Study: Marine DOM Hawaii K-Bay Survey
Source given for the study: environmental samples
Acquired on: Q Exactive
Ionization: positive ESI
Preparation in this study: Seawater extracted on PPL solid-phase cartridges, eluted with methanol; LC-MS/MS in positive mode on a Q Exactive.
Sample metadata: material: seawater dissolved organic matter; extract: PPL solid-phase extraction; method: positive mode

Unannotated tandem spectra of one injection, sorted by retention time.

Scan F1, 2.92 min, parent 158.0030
78.9972:10 97.0076:41 106.9919:45 125.0025:100 128.9506:9 135.9453:4 146.9612:6 153.9558:3

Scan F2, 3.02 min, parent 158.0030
78.9972:9 97.0076:40 106.9920:45 125.0025:100 128.9507:9 135.9453:4 146.9613:6

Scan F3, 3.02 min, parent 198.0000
78.9972:4 97.0077:15 100.0758:4 106.9920:46 125.0026:100 156.9754:3 158.0030:55 174.9850:55 175.9850:3 176.0133:34 198.0009:17

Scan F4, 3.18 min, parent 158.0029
78.9972:9 97.0076:42 106.9919:44 125.0025:100 128.9507:9 135.9453:4 146.9613:6

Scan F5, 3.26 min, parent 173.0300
99.0033:9 122.0192:59 132.0035:20 150.0142:100 151.0180:4

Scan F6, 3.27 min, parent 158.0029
78.9972:10 97.0076:42 106.9919:45 125.0025:100 128.9506:8 135.9453:5 146.9612:6 153.9558:3

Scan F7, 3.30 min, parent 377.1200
97.0650:7 109.0649:11 119.0861:6 169.1008:9 185.0965:9 187.1119:6 197.0959:9 215.1068:7 217.0868:8 331.1220:8 332.1188:9 333.1438:9 342.1363:7 359.1142:7 359.1553:9 360.1095:9 360.1517:11 377.1169:100

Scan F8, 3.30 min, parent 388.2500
89.0598:100 133.0859:69 134.0892:4 177.1121:20 243.1015:8 245.1165:4 261.1102:8 289.1061:12 289.1413:7 307.1171:19 317.1018:8 325.1264:7 335.1124:14 335.1499:4 353.0852:7 353.1223:19 354.1231:4 371.2277:25

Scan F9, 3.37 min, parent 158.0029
78.9972:10 97.0076:43 106.9920:45 125.0025:100 128.9507:9 135.9453:4 146.9613:6 153.9559:3

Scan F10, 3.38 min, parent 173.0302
99.0033:10 122.0192:63 132.0036:22 146.0600:5 150.0142:100 151.0181:4

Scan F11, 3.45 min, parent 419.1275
121.0650:7 159.1165:9 201.0908:6 320.1207:6 321.0984:9 331.1143:6 339.1090:17 349.1278:8 356.1126:6 366.1268:9 367.1019:7 367.1406:7 385.1110:7 385.1533:7 401.1225:7 402.1188:8 402.1679:16 419.1293:100

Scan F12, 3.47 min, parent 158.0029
78.9972:10 97.0076:42 106.9919:47 125.0025:100 128.9507:8 135.9453:4 146.9613:6

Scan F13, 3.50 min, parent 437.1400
124.0759:17 163.0760:15 175.0752:19 213.0910:18 223.1128:17 237.1262:16 281.1161:15 329.1408:19 339.1236:19 357.1343:20 373.1291:20 375.1476:16 402.1209:35 419.1353:20 420.1279:38 420.1739:20 421.1611:15 437.1396:100

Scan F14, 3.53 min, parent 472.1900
187.0751:9 188.0917:10 241.1223:9 317.1364:7 327.1219:8 335.1142:7 345.1333:8 373.0875:9 373.1281:27 391.0982:10 391.1418:11 414.1840:9 419.1336:29 437.1440:30 447.3443:22 448.3488:8 455.1163:7 472.1898:100

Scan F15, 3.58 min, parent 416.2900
87.0439:5 89.0598:100 133.0859:94 177.1123:35 227.1071:8 283.1737:8 289.1078:10 317.1005:10 317.1372:9 335.1125:16 335.1489:7 345.1337:8 353.1241:12 363.1053:14 363.1445:12 371.2284:50 372.2312:14 381.1157:22

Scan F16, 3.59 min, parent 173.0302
99.0032:10 122.0192:58 132.0036:20 150.0142:100 151.0179:4

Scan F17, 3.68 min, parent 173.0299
99.0033:10 122.0192:60 132.0036:22 150.0142:100 151.0179:4

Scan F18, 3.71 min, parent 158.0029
78.9972:9 97.0076:40 106.9919:45 125.0025:100 128.9506:8 135.9453:4 146.9612:5

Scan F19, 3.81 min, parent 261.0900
90.9766:1 93.0701:1 145.1012:1 157.1012:1 173.0952:1 201.0658:17 202.0731:17 203.0773:2 205.1228:1 215.0564:1 215.1063:1 229.0597:1 237.9086:1 238.9299:2 243.1158:1 244.0975:1 256.9402:2 261.0869:100

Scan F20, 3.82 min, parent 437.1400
123.0804:12 243.0999:14 269.1176:26 311.1275:28 313.1064:12 331.1155:13 355.1188:28 357.1345:25 373.1302:28 374.1653:13 375.1452:34 385.1259:30 401.1217:14 403.0973:14 403.1446:16 419.1360:34 420.1707:30 437.1387:100

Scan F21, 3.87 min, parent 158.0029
78.9972:9 97.0076:40 106.9919:44 125.0025:100 128.9506:8 135.9453:4 146.9614:5

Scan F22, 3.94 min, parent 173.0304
99.0033:13 122.0193:62 132.0036:22 150.0143:100 151.0179:4

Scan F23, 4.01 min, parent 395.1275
225.1277:39 257.1170:37 269.1171:40 271.0965:39 271.1327:36 287.1270:42 313.1440:39 315.1212:35 331.1172:41 331.1561:38 333.1333:34 349.1307:45 360.1461:33 361.1246:50 377.1200:57 378.1620:63 379.1400:50 395.1232:100

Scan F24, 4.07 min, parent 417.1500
173.0963:12 185.0964:11 187.1120:12 191.0702:11 213.1281:13 273.1128:22 291.1227:13 301.1064:11 319.1169:35 319.1516:15 337.0901:13 337.1278:39 347.1121:33 365.1234:39 377.1585:11 383.1314:46 400.1419:11 417.1559:100

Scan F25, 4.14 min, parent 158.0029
78.9972:9 97.0077:40 106.9920:44 125.0026:100 128.9507:7 135.9453:4 146.9613:5

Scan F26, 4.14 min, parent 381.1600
199.1109:55 203.1065:46 211.1120:47 215.1067:55 229.1221:64 257.1167:54 271.1330:52 299.1272:59 301.1430:55 317.1392:73 319.1558:48 345.1331:66 346.1318:55 347.1121:50 347.1497:58 363.1467:100 364.1402:84 365.1259:59

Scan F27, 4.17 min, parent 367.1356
157.1016:32 213.1265:32 215.1073:30 241.1231:28 257.1173:30 285.1116:31 287.1279:30 303.1231:56 305.1404:30 315.1219:32 322.1297:28 331.1165:38 333.1332:61 349.1271:48 350.1237:36 350.1643:38 351.1449:51 367.1343:100

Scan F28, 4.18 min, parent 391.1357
149.0235:100 150.0269:9 167.0342:9 345.1347:3 373.1288:4 391.1376:22

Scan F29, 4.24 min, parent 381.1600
215.1062:42 227.1062:47 229.1228:52 257.1174:44 271.1330:51 299.1280:62 301.1425:45 317.1386:86 318.1365:52 319.1555:42 345.1347:63 346.1316:53 347.1116:48 347.1502:64 363.1459:67 364.1415:100 365.1232:47 365.1634:69

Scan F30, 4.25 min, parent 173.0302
99.0033:11 122.0193:64 132.0036:21 150.0143:100 151.0181:5

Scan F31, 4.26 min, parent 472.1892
102.0553:6 124.0371:5 128.0707:3 188.0919:20 189.0945:3 196.0582:6 297.1062:3 299.1233:3 354.1650:5 368.1792:3 373.1284:2 391.1405:3 414.1859:13 415.1894:3 419.1326:2 437.1431:3 447.3481:2 472.1907:100

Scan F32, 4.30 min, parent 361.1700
95.0493:8 109.0648:8 133.1016:6 159.0805:7 183.1176:7 197.1322:6 229.1216:7 291.1244:9 297.1484:6 309.1329:9 315.1243:7 316.1571:8 321.1296:14 343.1176:14 343.1553:15 344.1148:8 344.1542:17 361.1665:100

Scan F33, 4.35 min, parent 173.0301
99.0033:10 122.0192:59 132.0035:20 150.0142:100 151.0177:5

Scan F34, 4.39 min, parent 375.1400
113.0596:4 143.0853:4 147.0807:4 173.0967:4 187.1113:4 213.0919:4 215.1068:4 277.1059:4 295.1157:10 313.1263:5 323.1125:5 329.1415:9 341.1221:11 341.1592:5 357.1362:10 358.1293:5 358.1684:5 375.1419:100

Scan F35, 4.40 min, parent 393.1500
199.1116:12 241.1223:14 267.1370:13 269.1170:14 283.1320:12 329.1360:21 331.1535:12 347.1493:14 348.1470:11 357.1330:12 357.1691:14 358.1305:14 358.1711:11 359.1503:12 375.1453:27 376.1378:21 377.1229:11 393.1520:100

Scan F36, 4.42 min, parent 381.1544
213.1273:33 215.1068:34 229.1221:36 241.1221:27 255.1375:33 257.1172:37 271.1328:43 299.1279:48 301.1425:44 317.1381:43 319.1535:35 329.1391:35 345.1328:44 347.1494:61 363.1433:55 364.1410:58 365.1627:45 381.1489:100

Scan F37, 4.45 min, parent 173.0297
99.0032:11 122.0192:60 132.0035:21 150.0141:100 151.0179:4

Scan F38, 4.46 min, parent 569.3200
95.0492:5 99.0008:3 104.0951:3 149.0590:3 215.1067:4 222.0637:3 309.1132:4 412.1328:4 487.3565:4 535.1740:7 569.3186:100

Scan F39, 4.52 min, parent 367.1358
215.1071:41 257.1161:37 259.1317:35 285.1119:31 285.1485:29 287.1273:47 303.1220:45 305.1378:40 315.1223:42 321.1337:33 331.1172:44 331.1534:30 333.1322:50 349.1284:55 350.1259:34 350.1638:35 351.1434:62 367.1363:100

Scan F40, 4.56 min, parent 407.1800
157.1011:62 265.1225:38 283.1322:35 315.1220:61 315.1578:37 326.1429:35 327.1248:38 343.1179:61 343.1544:58 345.1359:55 361.1285:78 371.1497:36 373.1271:53 373.1690:35 389.1176:41 389.1627:81 390.1577:100 391.1403:82

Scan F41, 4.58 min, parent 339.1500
145.1011:53 159.1172:56 173.0961:63 201.0905:61 215.1062:52 229.1222:71 231.1378:55 233.1171:63 257.1165:63 275.1274:93 276.1257:54 293.1384:56 303.1215:61 304.1204:57 305.1374:87 321.1333:100 322.1293:85 323.1490:69

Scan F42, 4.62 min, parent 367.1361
171.1168:33 173.0961:38 215.1075:41 243.1380:39 257.1163:33 259.1327:32 285.1476:32 287.1261:51 303.1229:60 305.1369:40 321.1329:34 331.1166:35 331.1548:35 333.1329:66 349.1283:65 350.1629:34 351.1438:78 367.1353:100

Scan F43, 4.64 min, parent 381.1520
157.1012:27 211.1116:29 229.1225:44 271.1316:40 299.1259:29 301.1427:56 303.1235:27 317.1383:48 318.1362:30 319.1543:42 329.1382:38 345.1334:54 347.1122:30 347.1493:62 363.1447:54 364.1400:35 365.1628:44 381.1484:100

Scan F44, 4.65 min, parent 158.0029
78.9972:10 97.0076:43 106.9919:44 125.0024:100 128.9506:6 135.9453:3 146.9612:5

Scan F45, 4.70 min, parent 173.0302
99.0033:12 122.0192:58 132.0036:22 150.0142:100 151.0179:4

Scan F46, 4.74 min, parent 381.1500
215.1068:56 229.1224:56 257.1174:52 289.1432:51 299.1273:70 301.1424:92 317.1385:90 319.1538:57 329.1378:58 335.1489:59 345.1328:92 346.1329:54 347.1114:55 347.1494:100 363.1417:93 364.1409:71 365.1621:80 381.1514:84

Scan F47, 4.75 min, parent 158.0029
78.9972:10 97.0076:41 106.9919:45 125.0024:100 128.9506:7 135.9453:3 146.9612:5

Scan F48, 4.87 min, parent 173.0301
99.0033:10 122.0192:61 132.0035:21 150.0142:100 151.0176:5

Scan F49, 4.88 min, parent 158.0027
78.9972:10 97.0076:42 106.9919:44 125.0025:100 128.9506:6 135.9453:3 146.9613:4

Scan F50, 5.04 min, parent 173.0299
99.0033:12 122.0192:63 132.0036:21 150.0142:100 151.0178:5

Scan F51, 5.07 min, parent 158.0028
78.9972:9 97.0076:40 106.9919:44 125.0025:100 128.9507:6 146.9613:4

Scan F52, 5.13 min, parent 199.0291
78.9973:5 88.9685:5 97.0076:16 106.9920:52 125.0026:100 125.9610:4 128.9507:28 135.9454:10 146.9613:18 153.9560:6 158.0030:48 158.9612:10 176.0134:30 176.9827:8

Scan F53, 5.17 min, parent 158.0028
78.9972:10 97.0076:41 106.9920:44 125.0025:100 128.9507:6 135.9453:3 146.9613:5

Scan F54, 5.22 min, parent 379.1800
107.0857:19 119.0854:15 211.1119:15 255.1379:16 269.1176:19 273.1487:16 297.1479:20 315.1578:25 317.1387:23 333.1329:22 343.1534:26 344.1542:16 345.1705:17 361.1280:22 361.1674:27 362.1636:29 363.1416:25 379.1767:100

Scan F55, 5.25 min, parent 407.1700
87.0442:19 109.0650:16 123.0806:17 157.1014:17 161.0961:18 195.1167:16 203.1060:18 227.1075:17 255.1384:22 315.1581:17 325.1424:20 343.1543:24 345.1714:21 371.1488:18 389.1604:27 390.1571:22 391.1377:19 407.1659:100

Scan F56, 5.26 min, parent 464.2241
100.0758:5 102.0550:28 128.0706:21 188.0918:100 189.0951:11 303.1545:19 304.1578:3 464.2249:5

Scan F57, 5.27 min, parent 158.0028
78.9972:10 95.0855:5 97.0076:42 106.9919:44 125.0024:100 128.9506:6 146.9612:4

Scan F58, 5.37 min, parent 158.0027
78.9972:10 97.0076:42 106.9919:45 125.0025:100 128.9507:6 135.9453:3 146.9612:4

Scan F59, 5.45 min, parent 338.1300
229.1227:3 257.1541:5 275.1276:6 293.1375:5 303.1214:3 303.1579:7 315.1164:100 316.1206:26 321.1343:8 321.1650:7 338.1306:4

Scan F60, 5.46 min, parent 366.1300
285.1474:3 299.1214:25 300.1243:7 303.1584:5 313.1426:3 325.1015:4 331.1541:6 343.1121:100 344.1156:28 349.1268:4 349.1655:6

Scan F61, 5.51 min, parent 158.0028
78.9972:9 97.0076:41 106.9920:44 125.0025:100 128.9507:6 146.9613:4

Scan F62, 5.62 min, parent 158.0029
78.9972:9 97.0076:41 106.9919:43 125.0025:100 128.9507:6 146.9612:4

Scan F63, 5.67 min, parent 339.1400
101.0596:9 109.0647:8 171.1165:10 257.1539:10 259.1327:11 275.1270:17 277.1425:13 303.1210:8 303.1582:8 305.1370:15 305.1748:8 315.1164:8 316.1211:29 317.1124:100 321.1328:11 321.1692:13 323.1482:17 335.1208:19

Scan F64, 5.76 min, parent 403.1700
81.0700:81 107.0858:67 109.1013:91 119.0856:86 133.1011:81 165.0913:65 171.1165:70 215.1072:85 231.1012:67 239.1409:72 251.1427:76 287.1629:68 339.1587:72 340.1549:84 358.1679:68 363.1414:100 367.1552:63 385.1644:98

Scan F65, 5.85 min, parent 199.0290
78.9972:4 88.9685:4 97.0076:16 106.9919:48 125.0025:100 125.9610:3 128.9507:23 135.9453:8 146.9613:17 153.9558:5 158.0029:51 158.9613:8 159.0065:3 176.0134:31 176.9832:6

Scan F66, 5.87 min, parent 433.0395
211.0940:100 212.0982:11 306.1415:9

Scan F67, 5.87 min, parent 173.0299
99.0032:12 122.0192:67 132.0035:21 150.0142:100 151.0179:5

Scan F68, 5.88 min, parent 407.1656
87.0442:27 89.0598:33 133.0856:13 161.0963:13 171.1170:13 191.1067:13 225.1275:21 227.1066:21 299.1644:27 325.1428:19 327.1588:14 343.1528:35 345.1700:34 361.1649:20 371.1472:21 373.1670:17 389.1590:31 407.1620:100

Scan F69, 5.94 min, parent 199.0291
78.9972:5 88.9685:4 97.0076:16 106.9920:50 125.0026:100 125.9610:3 128.9507:23 135.9454:8 146.9614:17 153.9561:5 158.0030:47 158.9612:8 176.0135:29 176.9831:6

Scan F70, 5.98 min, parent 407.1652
93.0700:11 119.0858:13 173.0962:11 239.1424:12 253.1589:11 297.1478:10 325.1426:11 327.1602:19 343.1541:29 345.1685:13 361.1640:11 371.1481:23 373.1258:12 373.1647:21 389.1598:29 389.2023:19 391.1747:25 407.1636:100

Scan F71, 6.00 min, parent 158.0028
78.9972:9 97.0076:42 106.9920:44 125.0025:100 128.9507:6 146.9613:4

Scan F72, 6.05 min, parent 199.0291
78.9972:4 88.9685:4 97.0076:17 106.9920:49 125.0025:100 128.9507:23 135.9454:8 146.9613:16 153.9559:5 158.0030:49 158.9613:9 159.0067:3 176.0134:31 176.9832:6

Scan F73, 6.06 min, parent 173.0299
99.0033:10 122.0192:61 132.0035:22 150.0142:100 151.0180:5

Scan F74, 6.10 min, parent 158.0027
78.9972:9 97.0076:40 106.9919:45 125.0025:100 128.9506:6 146.9613:4
